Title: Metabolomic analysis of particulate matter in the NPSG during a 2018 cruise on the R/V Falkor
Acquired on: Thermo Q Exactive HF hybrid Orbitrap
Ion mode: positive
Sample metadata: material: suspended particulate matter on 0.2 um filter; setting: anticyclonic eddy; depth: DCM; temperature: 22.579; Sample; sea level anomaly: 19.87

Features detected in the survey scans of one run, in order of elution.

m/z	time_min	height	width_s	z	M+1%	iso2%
281.138	12.16	3.3e4	9	-	-	-
71.050	12.16	3.0e4	8	-	-	-
89.108	12.16	2.9e4	6	-	-	-
239.985	12.18	8.2e4	160	-	-	-
302.925	12.18	6.0e4	99	-	-	-
314.998	12.18	3.7e4	42	-	-	-
237.112	12.18	3.5e4	12	-	-	-
153.102	12.18	3.4e4	14	-	-	-
122.105	12.19	3.7e4	8	-	-	-
218.103	12.19	3.2e4	19	-	-	-
310.311	12.19	3.1e4	19	-	-	-
160.013	12.19	3.0e4	27	-	-	-
373.094	12.23	5.7e4	68	-	-	-
337.205	12.23	4.1e4	67	-	-	-
360.238	12.23	4.0e4	79	-	-	-
313.144	12.23	4.0e4	106	-	-	-
434.239	12.23	3.4e4	18	-	-	-
286.165	12.23	3.4e4	51	-	-	-
329.158	12.23	3.2e4	10	-	-	-
105.954	12.24	3.5e4	43	-	-	-
256.264	12.24	3.3e4	19	-	-	-
348.238	12.24	2.9e4	6	-	-	-
406.244	12.26	5.1e4	197	-	-	-
304.212	12.26	4.4e4	78	-	-	-
237.954	12.26	4.1e4	91	-	-	-
277.199	12.26	3.0e4	5	-	-	-
139.087	12.26	2.7e4	6	-	-	-
158.015	12.27	1.2e5	164	-	-	-
223.987	12.27	7.0e4	190	-	-	-
222.953	12.27	5.7e4	161	-	-	-
160.097	12.27	4.2e4	61	-	-	-
222.149	12.27	3.5e4	11	-	-	-
228.160	12.27	3.4e4	39	-	-	-
220.154	12.27	3.2e4	6	-	-	-
117.103	12.27	2.9e4	11	-	-	-
143.067	12.30	4.5e4	70	-	-	-
155.982	12.32	1.5e5	181	-	-	-
83.015	12.32	1.4e5	200	-	-	-
220.920	12.32	5.0e4	116	-	-	-
221.117	12.32	3.7e4	24	-	-	-
88.040	12.32	3.5e4	38	-	-	-
244.935	12.33	9.4e4	107	-	-	-
357.099	12.33	7.2e4	80	-	-	-
179.997	12.33	5.2e4	134	-	-	-
161.133	12.33	3.7e4	18	-	-	-
87.056	12.33	2.9e4	7	-	-	-
195.975	12.35	7.5e4	133	-	-	-
422.239	12.35	3.6e4	30	-	-	-
192.102	12.35	3.1e4	6	-	-	-
84.045	12.36	3.2e4	13	-	-	-
231.983	12.38	6.1e4	122	-	-	-
131.082	12.38	4.1e4	116	-	-	-
102.128	12.38	3.8e4	45	-	-	-
335.189	12.38	3.6e4	26	-	-	-
116.119	12.39	2.9e4	7	-	-	-
348.238	12.39	2.8e4	6	-	-	-
102.022	12.41	1.3e5	199	-	-	-
226.937	12.43	5.7e4	117	-	-	-
236.149	12.43	4.3e4	102	-	-	-
221.987	12.43	3.7e4	46	-	-	-
147.081	12.43	3.4e4	18	-	-	-
261.946	12.43	2.9e4	10	-	-	-
338.181	12.43	2.8e4	11	-	-	-
239.164	12.44	5.1e4	389	-	-	-
165.064	12.44	4.1e4	9	-	-	-
89.060	12.44	3.7e4	18	-	-	-
336.326	12.44	3.5e4	14	-	-	-
272.186	12.44	3.3e4	21	-	-	-
193.086	12.44	2.8e4	6	-	-	-
278.212	12.44	2.5e4	6	-	-	-
125.096	12.46	1.8e5	556	-	-	-
262.165	12.46	1.6e5	207	-	-	-
390.212	12.46	4.1e4	61	-	-	-
341.104	12.46	3.9e4	36	-	-	-
142.002	12.46	3.8e4	9	-	-	-
154.948	12.46	3.6e4	17	-	-	-
152.128	12.46	3.6e4	15	-	-	-
267.977	12.46	3.2e4	21	-	-	-
138.055	12.46	3.2e4	10	-	-	-
188.092	12.46	3.2e4	12	-	-	-
329.158	12.46	3.1e4	9	-	-	-
284.295	12.46	3.0e4	9	-	-	-
120.973	12.47	2.1e5	192	-	-	-
237.987	12.47	1.9e5	179	-	-	-
180.045	12.47	1.6e5	197	-	-	-
151.035	12.47	1.4e5	200	-	-	-
376.233	12.47	1.0e5	204	-	-	-
185.117	12.47	9.9e4	557	-	-	-
151.148	12.47	6.6e4	504	-	-	-
157.029	12.47	5.8e4	117	-	-	-
294.155	12.47	5.4e4	209	-	-	-
310.186	12.47	4.4e4	49	-	-	-
332.170	12.47	4.1e4	91	-	-	-
331.175	12.47	3.8e4	5	-	-	-
103.051	12.47	3.8e4	10	-	-	-
260.912	12.47	3.7e4	18	-	-	-
271.190	12.47	3.5e4	15	-	-	-
220.154	12.47	3.4e4	8	-	-	-
434.239	12.47	3.3e4	11	-	-	-
299.185	12.47	3.2e4	12	-	-	-
376.197	12.47	3.2e4	31	-	-	-
272.150	12.50	4.0e4	43	-	-	-
238.988	12.52	7.9e4	192	-	-	-
167.047	12.52	5.6e4	153	-	-	-
197.009	12.53	2.1e5	196	-	-	-
390.249	12.53	3.8e4	45	-	-	-
177.055	12.53	3.5e4	20	-	-	-
450.270	12.55	3.3e4	7	-	-	-
122.105	12.55	3.1e4	9	-	-	-
218.103	12.56	3.1e4	17	-	-	-
274.201	12.56	2.8e4	10	-	-	-
96.089	12.58	4.0e4	123	-	-	-
139.087	12.58	3.3e4	6	-	-	-
138.028	12.58	3.0e4	14	-	-	-
107.050	12.58	2.5e4	7	-	-	-
182.024	12.61	4.5e4	113	-	-	-
142.123	12.61	3.5e4	32	-	-	-
197.081	12.61	3.0e4	15	-	-	-
212.939	12.61	2.9e4	8	-	-	-
162.929	12.63	3.7e4	61	-	-	-
117.103	12.63	3.4e4	18	-	-	-
143.030	12.64	5.5e4	148	-	-	-
123.965	12.64	3.4e4	20	-	-	-
125.020	12.64	3.3e4	13	-	-	-
102.128	12.64	3.1e4	6	-	-	-
152.082	12.66	3.1e4	15	-	-	-
159.117	12.66	2.5e4	12	-	-	-
220.154	12.70	3.5e4	6	-	-	-
147.081	12.70	3.3e4	8	-	-	-
165.064	12.72	2.8e4	5	-	-	-
313.044	12.73	3.8e4	65	-	-	-
97.040	12.73	3.7e4	129	-	-	-
404.264	12.73	3.0e4	13	-	-	-
317.160	12.73	3.0e4	12	-	-	-
327.180	12.75	4.2e4	86	-	-	-
237.112	12.75	3.5e4	8	-	-	-
410.239	12.76	4.1e4	47	-	-	-
422.239	12.76	3.2e4	12	-	-	-
259.154	12.76	3.2e4	5	-	-	-
140.107	12.76	3.2e4	5	-	-	-
284.295	12.76	2.8e4	7	-	-	-
404.228	12.76	2.7e4	11	-	-	-
378.249	12.76	2.7e4	6	-	-	-
285.030	12.78	6.8e4	74	-	-	-
308.207	12.78	4.2e4	68	-	-	-
216.123	12.78	3.7e4	20	-	-	-
200.042	12.78	3.5e4	7	-	-	-
448.254	12.78	3.2e4	7	-	-	-
71.050	12.78	3.1e4	36	-	-	-
87.056	12.81	3.6e4	28	-	-	-
143.011	12.81	2.8e4	5	-	-	-
122.072	12.83	3.8e4	49	-	-	-
218.103	12.83	3.7e4	13	-	-	-
157.122	12.83	3.0e4	7	-	-	-
223.945	12.86	9.6e4	15	-	-	-
282.970	12.86	7.6e4	17	-	-	-
284.004	12.87	8.2e4	9	-	-	-
335.189	12.87	3.9e4	21	-	-	-
89.060	12.87	3.6e4	22	-	-	-
152.047	12.87	3.5e4	25	-	-	-
192.102	12.87	3.2e4	30	-	-	-
269.035	12.89	1.5e5	184	-	-	-
281.920	12.89	7.9e4	10	-	-	-
235.913	12.89	6.7e4	350	-	-	-
96.045	12.89	4.9e4	68	-	-	-
118.123	12.89	4.4e4	202	-	-	-
113.071	12.89	4.1e4	84	-	-	-
93.041	12.89	3.6e4	10	-	-	-
299.185	12.89	3.5e4	15	-	-	-
155.107	12.90	2.0e5	561	-	-	-
215.128	12.90	1.4e5	221	-	-	-
95.050	12.90	9.6e4	216	-	-	-
369.051	12.90	8.8e4	20	-	-	-
197.154	12.90	7.7e4	502	-	-	-
376.197	12.90	3.6e4	20	-	-	-
94.113	12.90	3.6e4	37	-	-	-
141.091	12.92	2.3e5	553	-	-	-
112.076	12.92	2.1e5	446	-	-	-
181.122	12.92	1.9e5	534	-	-	-
239.139	12.92	1.8e5	469	-	-	-
197.117	12.92	1.5e5	518	-	-	-
165.091	12.92	1.5e5	533	-	-	-
199.097	12.92	1.5e5	467	-	-	-
243.123	12.92	1.4e5	374	-	-	-
283.154	12.92	8.8e4	362	-	-	-
271.154	12.92	8.8e4	444	-	-	-
177.127	12.92	7.9e4	343	-	-	-
135.117	12.92	7.1e4	367	-	-	-
143.070	12.92	5.7e4	532	-	-	-
299.149	12.92	5.6e4	171	-	-	-
223.097	12.92	5.5e4	370	-	-	-
147.117	12.92	5.0e4	378	-	-	-
336.326	12.92	4.7e4	21	-	-	-
149.133	12.92	4.5e4	176	-	-	-
207.102	12.92	4.4e4	106	-	-	-
84.045	12.92	3.6e4	17	-	-	-
138.055	12.92	3.5e4	9	-	-	-
139.112	12.93	1.6e5	513	-	-	-
213.099	12.93	1.3e5	71	-	-	-
255.123	12.93	8.9e4	352	-	-	-
